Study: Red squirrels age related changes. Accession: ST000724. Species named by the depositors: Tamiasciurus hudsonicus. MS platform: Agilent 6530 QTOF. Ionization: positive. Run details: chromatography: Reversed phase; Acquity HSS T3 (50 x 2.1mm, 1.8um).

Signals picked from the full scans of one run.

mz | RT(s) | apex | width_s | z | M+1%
552.404 | 1366 | 1.2e4 | 2 | - | -
263.237 | 1366 | 1.1e4 | 4 | - | -
623.430 | 1366 | 9.5e3 | 4 | 1 | 56
475.350 | 1366 | 9.0e3 | 5 | 1 | 31
675.487 | 1366 | 8.3e3 | 3 | - | -
504.351 | 1366 | 7.8e3 | 2 | - | -
285.223 | 1366 | 7.7e3 | 2 | - | -
511.359 | 1366 | 7.7e3 | 7 | - | -
848.574 | 1366 | 6.2e3 | 3 | - | -
431.327 | 1366 | 6.1e3 | 4 | - | -
610.414 | 1366 | 5.6e3 | 3 | - | -
481.352 | 1366 | 5.5e3 | 5 | - | -
419.321 | 1366 | 5.4e3 | 4 | - | -
603.429 | 1366 | 5.1e3 | 6 | - | -
569.409 | 1366 | 4.8e3 | 6 | - | -
828.543 | 1366 | 4.7e3 | 4 | - | -
842.556 | 1366 | 4.5e3 | 3 | 1 | 72
473.348 | 1366 | 4.5e3 | 7 | - | -
732.472 | 1366 | 4.1e3 | 3 | - | -
853.554 | 1366 | 4.1e3 | 3 | - | -
686.443 | 1366 | 4.0e3 | 4 | - | -
645.441 | 1366 | 4.0e3 | 6 | 1 | 62
648.443 | 1366 | 3.8e3 | 11 | - | -
609.435 | 1366 | 3.7e3 | 4 | - | -
650.442 | 1366 | 3.6e3 | 3 | - | -
443.208 | 1366 | 3.3e3 | 3 | - | -
353.267 | 1366 | 3.3e3 | 3 | - | -
850.545 | 1366 | 3.1e3 | 6 | 1 | 65
494.376 | 1366 | 3.1e3 | 6 | - | -
325.214 | 1366 | 1.8e4 | 4 | 1 | 23
575.410 | 1366 | 1.6e4 | 3 | - | -
362.191 | 1366 | 1.6e4 | 4 | - | -
507.368 | 1366 | 1.5e4 | 5 | - | -
465.354 | 1366 | 1.5e4 | 4 | 1 | 32
577.413 | 1366 | 1.4e4 | 3 | - | -
467.207 | 1366 | 1.3e4 | 4 | 1 | 28
503.367 | 1366 | 1.2e4 | 3 | - | -
376.173 | 1366 | 1.1e4 | 4 | 1 | 41
629.443 | 1366 | 1.1e4 | 14 | 1 | 41
605.441 | 1366 | 9.6e3 | 4 | - | -
505.365 | 1366 | 8.3e3 | 4 | - | -
493.380 | 1366 | 8.2e3 | 6 | - | -
367.283 | 1366 | 8.2e3 | 3 | - | -
330.166 | 1366 | 7.9e3 | 4 | - | -
441.305 | 1366 | 7.5e3 | 3 | - | -
301.142 | 1366 | 7.3e3 | 5 | - | -
632.455 | 1366 | 6.9e3 | 11 | - | -
462.353 | 1366 | 6.9e3 | 5 | - | -
555.373 | 1366 | 6.8e3 | 4 | - | -
429.304 | 1366 | 6.8e3 | 4 | 1 | 39
303.226 | 1366 | 6.2e3 | 5 | - | -
579.426 | 1366 | 6.1e3 | 3 | - | -
708.438 | 1366 | 5.6e3 | 3 | 1 | 51
627.431 | 1366 | 5.1e3 | 5 | - | -
495.391 | 1366 | 5.0e3 | 4 | - | -
529.363 | 1366 | 5.0e3 | 6 | - | -
499.358 | 1366 | 4.9e3 | 4 | - | -
576.420 | 1366 | 4.8e3 | 3 | - | -
702.447 | 1366 | 4.8e3 | 4 | - | -
621.431 | 1366 | 4.7e3 | 4 | - | -
622.410 | 1366 | 4.6e3 | 7 | - | -
658.419 | 1366 | 3.8e3 | 3 | - | -
770.467 | 1366 | 3.6e3 | 4 | - | -
672.429 | 1366 | 3.5e3 | 4 | - | -
321.234 | 1366 | 3.2e3 | 4 | - | -
671.573 | 1367 | 1.8e4 | 6 | 1 | 57
335.168 | 1367 | 1.2e4 | 4 | 1 | 24
905.753 | 1367 | 9.1e3 | 6 | - | -
341.165 | 1367 | 5.3e3 | 5 | - | -
931.767 | 1367 | 4.9e3 | 5 | 1 | 65
360.221 | 1367 | 4.4e3 | 4 | - | -
365.202 | 1367 | 4.3e3 | 4 | - | -
728.452 | 1367 | 3.8e3 | 3 | - | -
334.170 | 1367 | 3.1e3 | 3 | - | -
393.303 | 1367 | 3.0e3 | 6 | - | -
477.358 | 1367 | 2.4e4 | 4 | 1 | 36
459.344 | 1367 | 2.3e4 | 3 | - | -
325.267 | 1367 | 1.3e4 | 2 | - | -
468.331 | 1367 | 8.9e3 | 5 | - | -
453.341 | 1367 | 6.8e3 | 8 | - | -
669.460 | 1367 | 3.6e3 | 10 | - | -
650.446 | 1367 | 3.6e3 | 7 | - | -
160.101 | 1368 | 6.8e3 | 4 | - | -
588.428 | 1368 | 5.9e3 | 4 | - | -
853.572 | 1368 | 4.6e3 | 3 | - | -
180.614 | 1368 | 4.2e3 | 4 | - | -
413.325 | 1368 | 2.4e4 | 3 | 1 | 27
445.331 | 1368 | 2.0e4 | 9 | 1 | 31
765.534 | 1368 | 8.8e3 | 4 | 1 | 48
666.637 | 1368 | 7.1e3 | 3 | 1 | 47
366.194 | 1368 | 6.9e3 | 5 | - | -
809.563 | 1368 | 6.3e3 | 4 | - | -
677.480 | 1369 | 1.4e4 | 3 | - | -
721.507 | 1369 | 1.2e4 | 3 | - | -
722.489 | 1369 | 6.3e3 | 2 | - | -
637.474 | 1369 | 4.2e3 | 6 | - | -
307.198 | 1369 | 4.1e3 | 3 | - | -
530.360 | 1369 | 1.4e4 | 4 | - | -
116.986 | 1369 | 3.9e3 | 5 | - | -
145.955 | 1370 | 1.4e4 | 5 | - | -
99.969 | 1370 | 1.1e4 | 5 | - | -
423.346 | 1370 | 1.0e4 | 4 | - | -
242.212 | 1370 | 9.7e3 | 3 | - | -
597.371 | 1370 | 7.9e3 | 3 | - | -
221.174 | 1370 | 5.9e3 | 2 | - | -
716.456 | 1370 | 3.9e3 | 6 | - | -
252.642 | 1370 | 3.3e3 | 2 | - | -
331.263 | 1370 | 2.1e4 | 3 | 1 | 27
140.995 | 1370 | 9.6e3 | 5 | - | -
141.960 | 1370 | 7.9e3 | 6 | - | -
369.211 | 1370 | 7.4e3 | 3 | - | -
387.184 | 1370 | 7.2e3 | 3 | - | -
182.969 | 1370 | 3.9e3 | 4 | - | -
694.467 | 1370 | 3.5e3 | 5 | - | -
167.014 | 1370 | 3.0e3 | 4 | - | -
84.960 | 1371 | 2.0e4 | 6 | - | -
186.981 | 1371 | 1.3e4 | 5 | - | -
101.965 | 1371 | 4.9e3 | 5 | - | -
142.990 | 1371 | 4.7e3 | 5 | - | -
539.409 | 1371 | 2.0e4 | 3 | 1 | 36
503.272 | 1371 | 7.8e3 | 5 | - | -
289.194 | 1371 | 7.1e3 | 4 | 2 | 38
224.172 | 1371 | 3.4e3 | 5 | - | -
560.388 | 1372 | 2.1e4 | 4 | - | -
583.396 | 1372 | 1.7e4 | 4 | 1 | 43
485.306 | 1372 | 1.4e4 | 5 | - | -
385.238 | 1372 | 5.9e3 | 4 | - | -
477.367 | 1372 | 5.3e3 | 2 | - | -
596.372 | 1372 | 4.1e3 | 6 | - | -
464.374 | 1373 | 2.0e4 | 4 | - | -
585.412 | 1373 | 1.7e4 | 5 | 1 | 40
671.559 | 1373 | 1.7e4 | 3 | - | -
732.480 | 1373 | 1.5e4 | 4 | 1 | 44
547.382 | 1373 | 1.4e4 | 2 | 1 | 31
579.407 | 1373 | 1.2e4 | 8 | - | -
465.376 | 1373 | 1.0e4 | 5 | - | -
393.221 | 1373 | 8.2e3 | 5 | - | -
868.540 | 1373 | 7.8e3 | 5 | 1 | 51
299.257 | 1373 | 7.5e3 | 6 | - | -
341.201 | 1373 | 7.2e3 | 5 | - | -
870.556 | 1373 | 7.1e3 | 5 | 1 | 63
345.212 | 1373 | 7.0e3 | 4 | - | -
505.367 | 1373 | 6.9e3 | 5 | - | -
601.449 | 1373 | 6.8e3 | 6 | - | -
844.566 | 1373 | 6.6e3 | 5 | - | -
363.183 | 1373 | 6.0e3 | 4 | - | -
555.385 | 1373 | 5.7e3 | 7 | - | -
403.352 | 1373 | 4.5e3 | 3 | - | -
455.335 | 1373 | 4.3e3 | 4 | - | -
845.584 | 1373 | 4.2e3 | 4 | - | -
581.399 | 1373 | 3.7e3 | 6 | - | -
734.465 | 1373 | 3.6e3 | 2 | - | -
608.448 | 1373 | 3.6e3 | 14 | - | -
383.214 | 1373 | 3.2e3 | 4 | - | -
572.418 | 1373 | 3.1e3 | 5 | - | -
884.562 | 1373 | 3.0e3 | 6 | - | -
701.494 | 1373 | 3.0e3 | 7 | - | -
379.223 | 1373 | 2.3e4 | 3 | 1 | 33
551.436 | 1373 | 2.0e4 | 4 | - | -
250.177 | 1373 | 1.9e4 | 4 | - | -
223.169 | 1373 | 1.8e4 | 6 | - | -
467.207 | 1373 | 1.7e4 | 4 | - | -
244.191 | 1373 | 1.4e4 | 3 | - | -
307.263 | 1373 | 1.3e4 | 3 | 1 | 26
468.347 | 1373 | 1.3e4 | 4 | - | -
678.471 | 1373 | 1.2e4 | 3 | 1 | 49
301.210 | 1373 | 1.1e4 | 3 | - | -
501.385 | 1373 | 9.4e3 | 4 | - | -
242.210 | 1373 | 8.1e3 | 3 | - | -
504.376 | 1373 | 8.0e3 | 4 | - | -
416.224 | 1373 | 7.8e3 | 4 | 1 | 38
352.201 | 1373 | 7.2e3 | 4 | - | -
605.432 | 1373 | 6.8e3 | 4 | - | -
700.455 | 1373 | 6.6e3 | 5 | - | -
425.227 | 1373 | 6.6e3 | 4 | - | -
497.345 | 1373 | 6.4e3 | 5 | - | -
603.438 | 1373 | 6.3e3 | 3 | - | -
626.456 | 1373 | 6.0e3 | 4 | - | -
569.414 | 1373 | 5.5e3 | 9 | - | -
630.442 | 1373 | 5.4e3 | 10 | - | -
338.198 | 1373 | 5.3e3 | 5 | - | -
612.436 | 1373 | 5.2e3 | 5 | - | -
406.179 | 1373 | 4.8e3 | 3 | - | -
475.361 | 1373 | 4.6e3 | 4 | - | -
804.551 | 1373 | 4.5e3 | 3 | 1 | 56
294.169 | 1373 | 4.0e3 | 2 | - | -
932.753 | 1373 | 4.0e3 | 4 | - | -
877.557 | 1373 | 3.7e3 | 5 | - | -
719.535 | 1373 | 3.7e3 | 5 | - | -
848.565 | 1373 | 3.4e3 | 7 | - | -
418.330 | 1373 | 3.4e3 | 2 | - | -
553.419 | 1373 | 3.3e3 | 3 | - | -
221.174 | 1374 | 2.2e4 | 3 | - | -
354.196 | 1374 | 2.0e4 | 5 | 1 | 25
860.548 | 1374 | 1.7e4 | 4 | 1 | 57
634.466 | 1374 | 1.2e4 | 21 | - | -
838.560 | 1374 | 1.2e4 | 9 | 1 | 53
362.303 | 1374 | 1.0e4 | 3 | - | -
266.173 | 1374 | 9.8e3 | 3 | - | -
222.181 | 1374 | 8.8e3 | 3 | - | -
573.433 | 1374 | 7.7e3 | 6 | - | -
710.440 | 1374 | 6.3e3 | 4 | - | -
627.444 | 1374 | 5.7e3 | 12 | - | -
850.533 | 1374 | 5.3e3 | 10 | - | -
458.337 | 1374 | 5.2e3 | 5 | - | -
399.218 | 1374 | 4.9e3 | 4 | - | -
370.216 | 1374 | 4.4e3 | 5 | - | -
815.562 | 1374 | 4.1e3 | 3 | - | -
306.276 | 1374 | 3.8e3 | 3 | - | -
689.489 | 1374 | 3.1e3 | 3 | - | -
657.460 | 1374 | 3.1e3 | 6 | - | -
836.547 | 1374 | 1.7e4 | 8 | 1 | 55
507.345 | 1374 | 1.4e4 | 4 | - | -
637.491 | 1374 | 1.3e4 | 3 | - | -
959.707 | 1374 | 3.4e3 | 4 | - | -
655.449 | 1374 | 3.2e3 | 5 | - | -
661.475 | 1374 | 3.1e3 | 4 | - | -
653.442 | 1374 | 3.0e3 | 4 | - | -
525.355 | 1375 | 8.4e3 | 3 | - | -
168.614 | 1375 | 5.8e3 | 5 | - | -
514.436 | 1375 | 5.6e3 | 4 | - | -
225.185 | 1375 | 5.5e3 | 5 | - | -
981.730 | 1375 | 3.5e3 | 3 | - | -
184.985 | 1376 | 2.4e4 | 3 | - | -
145.955 | 1376 | 1.2e4 | 3 | - | -
186.981 | 1376 | 9.8e3 | 3 | - | -
99.969 | 1376 | 9.4e3 | 3 | - | -
140.995 | 1376 | 8.7e3 | 3 | - | -
141.959 | 1376 | 6.8e3 | 3 | - | -
873.577 | 1376 | 4.1e3 | 8 | - | -
142.990 | 1376 | 3.9e3 | 2 | - | -
101.965 | 1376 | 3.2e3 | 2 | - | -
642.405 | 1376 | 7.5e3 | 5 | - | -
911.637 | 1377 | 3.4e3 | 2 | - | -
455.345 | 1377 | 3.0e3 | 7 | - | -
437.360 | 1377 | 2.2e4 | 3 | 1 | 30
558.397 | 1377 | 2.2e4 | 3 | - | -
435.346 | 1377 | 1.4e4 | 5 | 1 | 31
576.468 | 1377 | 1.2e4 | 3 | - | -
453.337 | 1377 | 8.7e3 | 16 | 1 | 38
341.181 | 1377 | 7.8e3 | 5 | - | -
779.548 | 1377 | 7.8e3 | 4 | 1 | 80
419.346 | 1377 | 6.1e3 | 6 | - | -
823.579 | 1377 | 6.1e3 | 4 | - | -
461.356 | 1377 | 5.7e3 | 9 | - | -
695.485 | 1377 | 5.4e3 | 6 | 1 | 51
650.433 | 1377 | 4.4e3 | 6 | - | -
444.327 | 1377 | 3.9e3 | 3 | - | -
653.433 | 1377 | 3.9e3 | 3 | - | -
655.441 | 1377 | 3.8e3 | 3 | 1 | 55
277.216 | 1377 | 3.5e3 | 8 | - | -
919.725 | 1377 | 3.5e3 | 13 | - | -
623.408 | 1377 | 3.0e3 | 10 | - | -
175.015 | 1378 | 2.3e4 | 2 | - | -
519.399 | 1378 | 2.0e4 | 10 | - | -
332.293 | 1378 | 2.0e4 | 3 | - | -
369.352 | 1378 | 1.9e4 | 15 | 1 | 32
327.228 | 1378 | 1.8e4 | 4 | 1 | 18
647.469 | 1378 | 1.7e4 | 3 | 1 | 42
459.346 | 1378 | 1.6e4 | 5 | 1 | 35
362.237 | 1378 | 1.6e4 | 5 | - | -
852.540 | 1378 | 1.5e4 | 5 | 1 | 49
905.756 | 1378 | 1.5e4 | 14 | 1 | 69
691.500 | 1378 | 1.4e4 | 3 | 1 | 49
431.351 | 1378 | 1.3e4 | 9 | 1 | 32
339.279 | 1378 | 1.2e4 | 4 | - | -
611.435 | 1378 | 1.1e4 | 11 | - | -
862.560 | 1378 | 1.1e4 | 8 | 1 | 54
854.552 | 1378 | 1.0e4 | 5 | 1 | 53
735.524 | 1378 | 9.3e3 | 4 | - | -
856.566 | 1378 | 8.9e3 | 5 | 1 | 49
931.766 | 1378 | 7.9e3 | 15 | 1 | 67
858.580 | 1378 | 7.5e3 | 9 | 1 | 58
607.442 | 1378 | 7.4e3 | 6 | - | -
477.367 | 1378 | 7.3e3 | 2 | - | -
451.241 | 1378 | 7.3e3 | 4 | 1 | 43
868.553 | 1378 | 7.1e3 | 6 | 1 | 55
840.578 | 1378 | 7.0e3 | 9 | 1 | 58
876.555 | 1378 | 6.8e3 | 8 | - | -
538.415 | 1378 | 6.4e3 | 3 | - | -
853.720 | 1378 | 6.2e3 | 9 | 1 | 67
870.564 | 1378 | 6.0e3 | 7 | - | -
832.563 | 1378 | 5.8e3 | 10 | 1 | 45
609.435 | 1378 | 5.4e3 | 9 | - | -
384.206 | 1378 | 5.4e3 | 6 | - | -
669.486 | 1378 | 4.7e3 | 3 | - | -
874.570 | 1378 | 4.5e3 | 10 | - | -
892.556 | 1378 | 4.4e3 | 6 | 1 | 57
824.560 | 1378 | 4.4e3 | 4 | 1 | 59
182.963 | 1378 | 4.3e3 | 8 | - | -
432.195 | 1378 | 4.1e3 | 4 | - | -
642.504 | 1378 | 4.0e3 | 3 | - | -
854.713 | 1378 | 3.9e3 | 7 | 1 | 71
872.574 | 1378 | 3.9e3 | 15 | - | -
501.379 | 1378 | 3.8e3 | 4 | - | -
305.242 | 1378 | 3.8e3 | 12 | - | -
886.564 | 1378 | 3.5e3 | 8 | - | -
442.243 | 1378 | 3.5e3 | 3 | - | -
606.450 | 1378 | 3.5e3 | 6 | - | -
851.540 | 1378 | 3.4e3 | 5 | - | -
716.464 | 1378 | 3.3e3 | 3 | - | -
798.540 | 1378 | 3.3e3 | 3 | - | -
888.585 | 1378 | 3.3e3 | 10 | - | -
297.255 | 1378 | 3.2e3 | 3 | - | -
279.160 | 1378 | 2.1e4 | 3 | - | -
383.311 | 1378 | 1.9e4 | 3 | 1 | 22
427.342 | 1378 | 1.9e4 | 3 | 1 | 28
806.556 | 1378 | 1.6e4 | 3 | 1 | 52
877.726 | 1378 | 1.6e4 | 10 | 1 | 70
378.202 | 1378 | 1.6e4 | 3 | 1 | 33
567.418 | 1378 | 1.4e4 | 4 | 1 | 41
560.414 | 1378 | 1.3e4 | 4 | - | -
487.328 | 1378 | 1.1e4 | 5 | - | -
571.434 | 1378 | 1.1e4 | 9 | 1 | 43
743.606 | 1378 | 7.7e3 | 11 | - | -
251.200 | 1378 | 7.5e3 | 4 | - | -
878.556 | 1378 | 7.1e3 | 5 | - | -
834.551 | 1378 | 6.9e3 | 3 | 1 | 53
880.566 | 1378 | 6.9e3 | 5 | - | -
410.214 | 1378 | 6.8e3 | 4 | - | -
719.547 | 1378 | 6.7e3 | 9 | - | -
505.388 | 1378 | 6.5e3 | 3 | - | -
267.268 | 1378 | 6.5e3 | 3 | - | -
149.024 | 1378 | 6.1e3 | 2 | - | -
74.097 | 1378 | 6.0e3 | 6 | - | -
265.252 | 1378 | 5.9e3 | 3 | - | -
908.751 | 1378 | 5.1e3 | 4 | - | -
909.723 | 1378 | 5.0e3 | 9 | - | -
645.452 | 1378 | 4.9e3 | 8 | - | -
511.361 | 1378 | 4.9e3 | 4 | - | -
646.458 | 1378 | 4.8e3 | 2 | - | -
687.516 | 1378 | 4.2e3 | 3 | - | -
368.209 | 1378 | 4.2e3 | 8 | - | -
744.599 | 1378 | 4.0e3 | 11 | - | -
896.564 | 1378 | 3.8e3 | 9 | 1 | 68
341.303 | 1378 | 3.7e3 | 2 | - | -
758.554 | 1378 | 3.5e3 | 7 | 1 | 74
875.749 | 1378 | 3.4e3 | 5 | - | -
804.540 | 1378 | 3.4e3 | 9 | - | -
621.465 | 1378 | 3.4e3 | 4 | - | -
782.559 | 1378 | 3.4e3 | 3 | - | -
847.575 | 1378 | 3.3e3 | 12 | - | -
810.536 | 1378 | 3.3e3 | 5 | - | -
884.576 | 1378 | 3.3e3 | 7 | - | -
628.440 | 1378 | 3.1e3 | 5 | - | -
895.719 | 1378 | 3.1e3 | 9 | 1 | 72
865.597 | 1378 | 3.0e3 | 4 | - | -
901.723 | 1378 | 3.0e3 | 11 | - | -
812.544 | 1379 | 1.7e4 | 4 | 1 | 50
595.466 | 1379 | 1.1e4 | 5 | 1 | 37
927.736 | 1379 | 8.8e3 | 12 | 1 | 72
549.437 | 1379 | 7.1e3 | 8 | - | -
494.387 | 1379 | 6.8e3 | 5 | - | -
365.296 | 1379 | 6.4e3 | 3 | - | -
903.738 | 1379 | 5.9e3 | 13 | 1 | 66
864.577 | 1379 | 5.7e3 | 6 | - | -
337.184 | 1379 | 5.5e3 | 5 | - | -
423.324 | 1379 | 5.1e3 | 2 | - | -
882.577 | 1379 | 5.1e3 | 9 | - | -
640.465 | 1379 | 4.8e3 | 6 | - | -
659.472 | 1379 | 3.9e3 | 3 | - | -
921.746 | 1379 | 3.9e3 | 19 | - | -
661.480 | 1379 | 3.5e3 | 11 | - | -
945.744 | 1379 | 3.4e3 | 21 | - | -
891.689 | 1379 | 3.1e3 | 4 | 1 | 80
771.625 | 1379 | 3.0e3 | 10 | - | -
523.432 | 1379 | 1.2e4 | 5 | - | -
576.457 | 1379 | 7.8e3 | 3 | - | -
643.436 | 1379 | 4.8e3 | 4 | - | -
293.248 | 1380 | 1.5e4 | 4 | 1 | 25
411.250 | 1380 | 1.2e4 | 6 | 1 | 28
371.227 | 1380 | 5.3e3 | 3 | - | -
349.274 | 1380 | 4.2e3 | 6 | - | -
495.403 | 1381 | 2.3e4 | 3 | - | -
475.368 | 1381 | 1.3e4 | 8 | 1 | 31
503.396 | 1381 | 5.0e3 | 5 | - | -
389.202 | 1381 | 5.0e3 | 3 | - | -
768.519 | 1381 | 3.6e3 | 4 | - | -
127.957 | 1381 | 6.8e3 | 20 | - | -
909.747 | 1381 | 4.0e3 | 5 | - | -
485.361 | 1381 | 3.8e3 | 6 | - | -
922.758 | 1381 | 3.0e3 | 4 | - | -
599.466 | 1382 | 2.3e4 | 7 | 1 | 41
562.422 | 1382 | 1.4e4 | 2 | - | -
474.367 | 1382 | 7.6e3 | 5 | - | -
174.958 | 1382 | 4.6e3 | 21 | - | -
641.468 | 1382 | 3.9e3 | 7 | - | -
159.982 | 1382 | 3.9e3 | 19 | - | -
511.366 | 1382 | 3.5e3 | 6 | - | -
168.982 | 1382 | 2.3e4 | 20 | 1 | 17
186.981 | 1382 | 1.4e4 | 7 | 1 | 11
141.960 | 1382 | 8.9e3 | 7 | - | -
474.363 | 1382 | 8.7e3 | 8 | - | -
173.961 | 1382 | 5.5e3 | 20 | - | -
182.968 | 1382 | 5.0e3 | 6 | - | -
874.783 | 1382 | 4.1e3 | 21 | - | -
295.219 | 1382 | 3.4e3 | 5 | - | -
133.930 | 1382 | 3.1e3 | 6 | - | -
145.954 | 1383 | 1.5e4 | 7 | 1 | 10
140.995 | 1383 | 1.2e4 | 7 | - | -
